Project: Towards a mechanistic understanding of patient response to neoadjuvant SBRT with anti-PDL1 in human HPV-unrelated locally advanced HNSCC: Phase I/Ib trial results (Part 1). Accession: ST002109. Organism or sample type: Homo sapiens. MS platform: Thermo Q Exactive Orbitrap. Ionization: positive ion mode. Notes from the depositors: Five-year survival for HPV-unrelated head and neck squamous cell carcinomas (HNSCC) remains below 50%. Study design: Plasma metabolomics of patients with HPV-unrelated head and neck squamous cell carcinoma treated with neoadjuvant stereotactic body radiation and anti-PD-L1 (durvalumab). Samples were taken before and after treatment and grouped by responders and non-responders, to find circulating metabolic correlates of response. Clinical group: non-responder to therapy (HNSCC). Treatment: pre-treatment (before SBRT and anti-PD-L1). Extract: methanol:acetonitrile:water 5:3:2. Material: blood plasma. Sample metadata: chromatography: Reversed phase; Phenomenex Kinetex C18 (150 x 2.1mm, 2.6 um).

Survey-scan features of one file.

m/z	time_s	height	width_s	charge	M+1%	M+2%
88.113	39	4.4e5	1	-	-	-
621.569	39	4.3e5	1	-	-	-
186.018	39	4.1e5	2	-	-	-
189.123	39	4.0e5	1	-	-	-
112.040	39	3.8e5	2	-	-	-
245.077	39	3.5e5	1	-	-	-
178.086	39	3.5e5	1	-	-	-
261.058	39	3.4e5	1	-	-	-
113.035	39	3.3e5	2	-	-	-
132.102	39	8.3e7	2	1	7	-
86.097	39	3.1e7	2	1	6	-
135.003	39	5.7e6	2	1	3	-
217.082	39	3.1e6	4	1	9	-
239.064	39	2.1e6	2	1	9	-
176.066	39	1.6e6	1	-	-	-
350.084	39	1.4e6	1	-	-	-
137.046	39	1.4e6	2	-	-	-
172.977	39	1.4e6	1	-	-	-
231.084	39	1.2e6	1	-	-	-
173.078	39	9.9e5	2	-	-	-
241.031	39	7.9e5	3	-	-	-
152.071	39	7.0e5	2	-	-	-
132.987	39	6.5e5	1	-	-	-
150.977	39	6.2e5	2	-	-	-
348.070	39	5.3e5	3	-	-	-
154.990	39	4.1e5	2	-	-	-
372.066	39	4.0e5	1	-	-	-
215.016	39	3.9e5	1	-	-	-
154.084	39	3.7e5	2	-	-	-
189.087	39	3.6e5	4	-	-	-
271.074	39	3.4e5	1	-	-	-
166.086	40	6.6e6	2	1	10	-
167.013	40	1.2e6	2	-	-	-
217.104	40	7.6e5	2	-	-	-
188.071	40	6.8e5	2	-	-	-
205.097	40	6.5e5	2	-	-	-
178.009	40	6.1e5	2	-	-	-
261.046	40	6.1e5	2	-	-	-
232.154	40	5.8e5	2	-	-	-
241.104	40	4.5e5	2	-	-	-
261.131	40	3.9e5	2	-	-	-
164.930	40	3.3e6	2	-	-	-
126.022	40	3.1e6	4	-	-	-
180.904	40	1.2e6	2	-	-	-
310.976	40	6.0e5	2	-	-	-
88.040	40	6.0e5	4	-	-	-
222.888	40	4.9e5	2	-	-	-
96.045	40	4.8e5	4	-	-	-
153.066	40	4.3e5	2	-	-	-
138.906	40	3.9e5	2	-	-	-
142.948	40	6.0e6	3	-	-	-
158.922	40	9.7e5	3	-	-	-
262.907	40	8.4e5	3	-	-	-
134.045	40	8.3e5	4	-	-	-
323.011	40	8.2e5	2	-	-	-
101.071	40	3.4e5	8	-	-	-
79.022	43	2.6e6	10	-	-	-
177.087	43	5.2e5	6	1	8	-
83.061	43	1.3e7	7	1	5	-
98.985	43	1.2e7	4	-	-	-
140.011	43	2.7e6	4	-	-	-
191.102	43	8.0e5	4	1	7	-
88.076	43	5.0e5	10	-	-	-
126.055	43	4.4e5	75	-	-	-
131.010	43	4.2e5	4	-	-	-
113.071	43	3.4e5	68	-	-	-
235.092	44	2.3e6	3	1	8	-
249.108	44	2.0e6	3	1	10	-
127.039	44	1.3e6	68	-	-	-
371.101	44	9.8e5	67	1	26	15
223.064	44	1.3e6	67	1	5	10
123.055	44	1.2e6	5	1	7	-
146.027	44	1.2e6	4	1	5	5
148.043	44	9.5e5	5	-	-	-
297.082	44	5.8e5	67	-	-	-
177.102	44	5.6e5	4	1	12	6
166.053	48	3.9e5	7	-	-	-
381.986	49	4.4e5	7	-	-	-
132.102	51	7.7e6	8	1	7	-
86.097	51	3.0e6	10	1	6	-
145.050	51	1.4e6	68	-	-	-
182.081	51	1.2e6	7	1	10	-
136.062	51	1.1e6	78	-	-	-
215.016	51	1.1e6	4	1	9	-
210.061	51	5.9e5	4	1	9	-
554.176	51	4.5e5	58	-	-	-
149.023	51	3.6e5	68	-	-	-
389.111	51	4.5e5	13	1	29	19
172.977	51	3.7e5	16	-	-	-
99.532	65	3.3e5	52	-	-	-
158.003	67	3.5e5	48	-	-	-
152.071	69	1.9e6	10	1	9	-
345.129	69	1.6e6	8	1	15	2
328.102	69	1.0e6	8	1	15	-
373.160	69	5.9e5	8	1	19	-
350.084	69	4.2e5	9	1	17	-
120.081	73	1.4e6	22	1	10	-
166.086	76	2.7e6	21	-	-	-
104.107	76	1.6e6	4	-	-	-
90.527	76	5.9e5	54	-	-	-
128.071	76	4.8e5	69	-	-	-
125.986	76	4.6e5	54	-	-	-
143.997	87	3.4e5	52	-	-	-
199.988	90	4.0e5	43	-	-	-
199.069	94	9.3e5	16	-	-	-
158.961	94	6.5e5	48	-	-	-
104.107	96	1.8e6	18	-	-	-
288.004	96	3.8e5	14	-	-	-
178.090	100	1.2e6	15	-	-	-
381.986	100	4.3e5	15	-	-	-
194.117	100	3.5e5	3	-	-	-
159.076	102	1.7e6	10	1	7	-
177.087	102	1.8e7	16	-	-	-
187.071	102	5.3e6	9	-	-	-
195.123	102	7.7e5	6	1	10	-
129.066	102	7.1e5	10	-	-	-
710.077	102	5.5e5	1	-	-	-
828.088	102	5.4e5	1	-	-	-
709.934	102	5.0e5	1	-	-	-
827.921	102	4.1e5	1	3	106	-
710.221	102	3.7e5	1	-	-	-
709.791	102	3.7e5	1	-	-	-
131.082	102	3.5e5	15	-	-	-
621.318	102	3.5e5	1	-	-	-
181.072	102	3.5e5	3	-	-	-
315.079	103	3.3e6	7	-	-	-
185.128	103	1.6e6	2	1	10	-
371.020	103	8.2e5	8	-	-	-
338.087	103	3.6e5	2	1	24	-
253.128	103	1.6e6	2	1	12	-
270.154	103	1.1e6	2	-	-	-
239.149	103	8.1e5	2	-	-	-
205.097	103	2.0e7	2	1	13	-
188.070	103	1.8e7	2	1	12	-
152.071	103	5.9e6	2	1	9	-
298.186	103	1.2e6	2	1	13	-
181.072	103	7.8e5	1	-	-	-
146.060	103	5.6e5	2	-	-	-
275.110	103	5.4e5	2	-	-	-
159.092	103	4.9e5	2	-	-	-
293.097	104	2.2e7	8	1	11	2
346.009	104	4.4e6	13	1	11	-
235.092	104	3.4e6	10	1	9	7
232.027	104	2.9e6	2	1	8	5
180.065	104	2.5e6	1	-	-	-
300.201	104	1.8e6	2	1	14	-
284.134	104	1.7e6	1	-	-	-
289.089	104	1.3e6	1	-	-	-
312.165	104	1.2e6	1	1	14	-
373.124	104	1.2e6	1	1	16	-
283.175	104	1.1e6	2	1	13	-
113.060	104	7.2e5	69	-	-	-
160.060	104	5.6e5	9	1	9	75
261.144	104	4.9e5	2	-	-	-
267.107	104	4.8e5	1	-	-	-
203.620	104	4.7e5	1	2	26	-
249.054	104	4.6e5	2	-	-	-
628.194	104	3.9e5	57	-	-	-
151.096	104	3.4e5	67	-	-	-
314.181	104	2.9e6	2	1	12	-
297.154	104	1.1e6	2	1	12	-
342.212	104	7.2e5	2	-	-	-
316.083	104	3.7e5	7	1	17	-
608.312	104	3.6e5	2	-	-	-
328.160	104	4.0e6	2	1	14	-
356.191	104	1.6e6	1	-	-	-
333.115	104	1.3e6	2	1	15	-
124.040	104	4.0e5	70	-	-	-
247.144	105	6.9e6	1	1	14	-
344.228	105	3.9e6	2	1	16	-
358.207	105	2.9e6	1	1	16	-
119.082	105	1.6e6	11	1	4	-
246.170	105	1.5e6	2	1	13	-
102.034	105	1.2e6	8	-	-	-
102.055	105	1.1e6	17	-	-	-
300.159	105	7.8e5	2	1	21	-
327.201	105	7.0e5	2	1	12	-
313.085	105	6.5e5	1	-	-	-
167.013	105	6.5e5	57	-	-	-
118.050	105	5.5e5	12	-	-	-
227.175	105	5.3e5	2	1	14	-
110.020	105	4.9e5	7	-	-	-
111.040	105	4.8e5	7	-	-	-
311.133	105	4.1e5	2	-	-	-
175.096	105	4.0e5	2	-	-	-
386.238	105	3.7e5	1	-	-	-
341.180	105	3.4e5	2	-	-	-
372.186	105	4.3e6	1	1	15	-
388.254	105	3.8e6	2	1	17	3
402.233	105	2.0e6	1	1	17	-
432.280	105	1.7e6	2	1	19	-
377.141	105	9.2e5	1	-	-	-
94.046	105	4.7e5	14	-	-	-
371.227	105	3.7e5	2	-	-	-
154.990	105	3.5e5	29	-	-	-
416.212	105	1.1e6	1	-	-	-
446.259	105	7.2e5	1	-	-	-
476.306	105	6.7e5	2	1	24	-
160.133	106	1.1e6	1	-	-	-
114.092	106	8.2e5	3	1	8	-
114.128	106	4.4e5	1	-	-	-
265.118	106	2.0e6	2	1	14	-
304.212	107	3.7e5	2	-	-	-
180.066	107	8.3e5	2	-	-	-
156.102	107	5.0e5	2	-	-	-
138.055	108	8.9e5	3	-	-	-
84.058	108	3.7e5	5	-	-	-
274.092	108	3.5e5	3	-	-	-
211.144	109	5.1e5	3	-	-	-
286.201	109	5.5e5	3	1	17	-
213.142	109	3.5e5	4	-	-	-
122.547	110	6.3e5	5	-	-	-
310.201	111	7.3e5	2	1	21	-
554.176	111	4.6e5	10	-	-	-
332.243	111	3.7e5	2	1	18	-
288.217	111	2.0e6	2	1	16	-
129.066	111	5.9e5	6	-	-	-
86.097	112	3.7e5	7	-	-	-
118.087	113	1.5e6	6	1	6	-
296.125	113	1.2e6	2	1	19	-
134.097	113	6.0e5	2	-	-	-
102.128	113	5.9e5	11	-	-	-
246.243	113	5.6e5	2	1	17	-
310.141	113	7.6e6	2	1	18	-
524.371	113	6.5e6	9	1	30	6
522.355	113	1.7e6	6	1	28	-
520.340	113	1.6e6	5	1	30	-
213.196	113	1.2e6	2	1	14	-
494.324	113	1.0e6	5	1	25	-
114.074	113	8.1e5	7	1	6	-
628.194	113	3.9e5	7	-	-	-
480.345	113	3.8e5	8	1	35	-
163.133	113	3.4e5	3	-	-	-
314.232	113	2.2e6	2	1	17	-
104.107	113	7.7e5	3	-	-	-
74.097	115	4.5e6	9	1	5	-
84.081	115	1.6e6	17	-	-	-
97.077	115	1.4e6	10	1	9	-
183.078	115	9.6e5	2	-	-	-
316.248	115	3.5e6	2	1	17	-
544.339	115	3.1e6	5	1	31	-
363.216	115	3.8e5	2	1	19	-
496.339	117	4.6e7	5	1	27	-
226.180	117	3.9e5	2	1	20	-
542.323	117	3.7e5	4	1	30	-
519.325	117	3.6e5	5	-	-	-
171.149	117	3.5e5	4	-	-	-
244.191	117	3.3e5	2	-	-	-
83.061	118	1.2e8	12	1	5	-
274.274	118	1.5e6	2	1	17	-
241.227	118	1.3e6	2	1	14	-
84.058	118	8.9e5	12	1	5	-
101.071	118	8.2e5	12	-	-	-
239.118	118	4.3e5	2	1	16	-
510.355	118	3.4e5	5	-	-	-
758.568	118	9.1e6	7	1	47	-
760.583	118	4.9e6	7	1	40	12
782.568	118	3.0e6	7	1	48	-
703.574	118	2.8e6	8	1	45	12
498.345	118	2.1e6	5	-	-	-
786.600	118	1.9e6	8	1	47	19
746.569	118	1.7e6	7	1	47	-
184.073	118	1.6e6	6	1	5	-
784.583	118	1.4e6	7	1	40	-
734.568	118	1.2e6	7	1	45	11
806.568	118	1.1e6	8	1	49	-
518.322	118	1.1e6	6	-	-	-
342.264	118	1.0e6	2	1	22	4
748.583	118	8.6e5	7	1	37	-
772.584	118	8.2e5	7	1	47	-
701.558	118	8.1e5	8	1	44	-
774.599	118	7.9e5	7	1	46	11
808.583	118	6.1e5	8	-	-	-
186.131	118	6.0e5	7	1	11	-
780.552	118	5.5e5	8	1	48	-
720.553	118	5.2e5	7	1	43	10
675.543	118	5.0e5	8	1	37	12
756.553	118	3.8e5	5	1	46	-
302.214	118	3.4e5	2	1	17	-
732.553	118	3.4e5	7	1	44	-
368.279	120	3.8e5	2	1	31	-
344.279	120	6.4e5	2	1	19	-
167.085	123	6.2e5	2	1	13	-
228.196	123	5.5e5	3	1	15	-
370.295	123	8.2e5	2	1	25	3
279.093	123	4.3e5	2	1	20	-
454.292	123	3.6e5	4	1	19	-
158.154	126	4.9e5	3	1	11	-
415.211	127	6.1e5	5	1	27	4
104.107	135	4.4e5	4	1	5	-
426.357	142	7.1e5	2	1	26	3
100.040	144	1.5e6	26	1	4	-
117.066	144	7.9e5	26	1	5	-
75.056	144	6.8e5	24	-	-	-
104.107	151	3.5e5	2	-	-	-
338.341	155	6.8e5	3	1	22	2
104.107	159	6.2e5	2	1	5	-
104.107	173	4.2e5	2	-	-	-
104.107	187	6.8e5	2	-	-	-
104.107	192	4.6e5	1	-	-	-
140.082	195	1.0e7	89	1	7	-
371.101	195	5.5e5	35	-	-	-
223.063	195	4.0e5	50	-	-	-
166.097	196	6.1e5	34	1	9	-
130.050	197	3.5e5	90	-	-	-
76.040	204	2.3e6	17	1	2	-
137.082	205	8.0e5	35	1	8	-
160.074	205	4.3e5	35	-	-	-
180.096	206	3.4e5	35	-	-	-
115.050	208	4.1e5	28	-	-	-
126.103	209	6.0e5	25	-	-	-
111.092	209	5.8e5	32	-	-	-
87.092	209	5.7e5	28	-	-	-
112.087	209	5.5e5	20	-	-	-
83.061	209	3.3e7	45	-	-	-
113.071	213	5.8e6	35	1	5	-
71.061	213	2.2e6	45	1	5	-
121.064	213	6.2e5	32	-	-	-
123.055	213	4.0e5	38	-	-	-
85.077	217	2.7e6	28	1	5	-
163.098	218	3.0e6	34	1	10	-
138.066	218	1.4e6	34	-	-	-
96.056	218	7.8e5	28	-	-	-
120.056	218	7.1e5	32	-	-	-
82.049	218	4.5e5	28	-	-	-
125.071	218	4.1e5	38	-	-	-
165.077	218	3.5e5	31	-	-	-
124.087	219	5.6e6	31	-	-	-
100.064	219	5.4e6	28	1	5	-
85.040	219	5.2e6	28	1	4	-
179.093	219	3.9e6	35	-	-	-
72.069	219	2.7e6	28	1	4	-
101.071	219	2.5e6	35	-	-	-
84.081	219	1.7e6	35	-	-	-
68.050	219	8.4e5	34	-	-	-
84.045	219	4.8e5	46	-	-	-
81.045	219	9.4e6	28	-	-	-
99.056	219	5.5e6	28	1	4	1
98.072	219	1.8e6	34	1	5	-
95.061	219	1.7e6	28	1	5	-
97.077	219	1.1e6	35	1	7	8
72.045	219	8.0e5	41	-	-	-
69.046	219	5.0e5	29	-	-	-
115.050	219	4.0e5	6	-	-	-
107.061	219	3.8e5	32	-	-	-
96.069	219	3.7e5	26	-	-	-
80.050	219	3.6e5	31	1	9	-
109.076	219	3.5e5	32	1	9	-
84.056	219	3.4e5	32	-	-	-
122.071	220	2.7e6	34	1	7	-
124.051	220	1.6e6	34	-	-	-
74.061	220	1.0e6	35	1	4	-
110.072	220	1.0e6	32	-	-	-
108.056	220	5.8e5	34	1	7	-
149.082	220	4.6e5	31	-	-	-
112.087	220	4.6e5	9	-	-	-
136.087	220	1.1e6	28	1	8	-
161.082	220	9.8e5	32	1	8	-
152.082	220	6.7e5	35	-	-	-
135.079	220	5.6e5	34	1	8	-
148.087	220	4.9e5	29	1	11	-
154.097	220	4.1e5	38	-	-	-
134.071	220	4.0e5	31	1	9	-
175.098	220	4.0e5	28	1	11	-
125.090	221	3.5e5	31	-	-	-
780.551	227	3.9e5	4	1	44	-
144.982	227	3.7e6	1	1	4	43
105.043	227	3.9e5	3	-	-	-
102.034	228	1.4e7	2	-	-	-
122.547	228	8.6e6	2	-	-	-
94.046	228	5.8e6	2	-	-	-
223.988	228	3.3e6	2	1	4	2
111.040	228	2.6e6	2	-	-	-
167.013	228	2.4e6	1	1	4	-
81.521	228	2.0e6	2	-	-	-
782.568	228	1.6e6	5	1	50	-
74.097	228	1.5e6	2	1	6	-
139.018	228	1.3e6	12	-	-	-
102.536	228	1.1e6	2	-	-	-
123.049	228	1.0e6	2	-	-	-
123.041	228	8.4e5	2	-	-	-
95.044	228	8.1e5	2	-	-	-
114.559	228	7.1e5	2	-	-	-
94.546	228	6.6e5	2	-	-	-
734.568	228	6.3e5	5	-	-	-
164.067	228	6.1e5	2	1	13	13
151.035	228	5.9e5	2	1	14	17
104.107	228	5.7e5	1	-	-	-
208.039	228	5.6e5	1	-	-	-
73.533	228	5.0e5	1	-	-	-
129.066	228	4.6e5	1	-	-	-
398.762	228	4.5e5	2	2	47	-
806.568	228	4.5e5	5	1	50	-
178.991	228	4.4e5	16	-	-	-
94.547	228	4.1e5	2	-	-	-
84.058	228	4.1e5	2	-	-	-
97.992	228	3.7e5	14	-	-	-
758.568	228	4.1e6	5	1	48	-
760.584	228	2.9e6	5	1	46	11
786.600	228	1.3e6	5	1	51	17
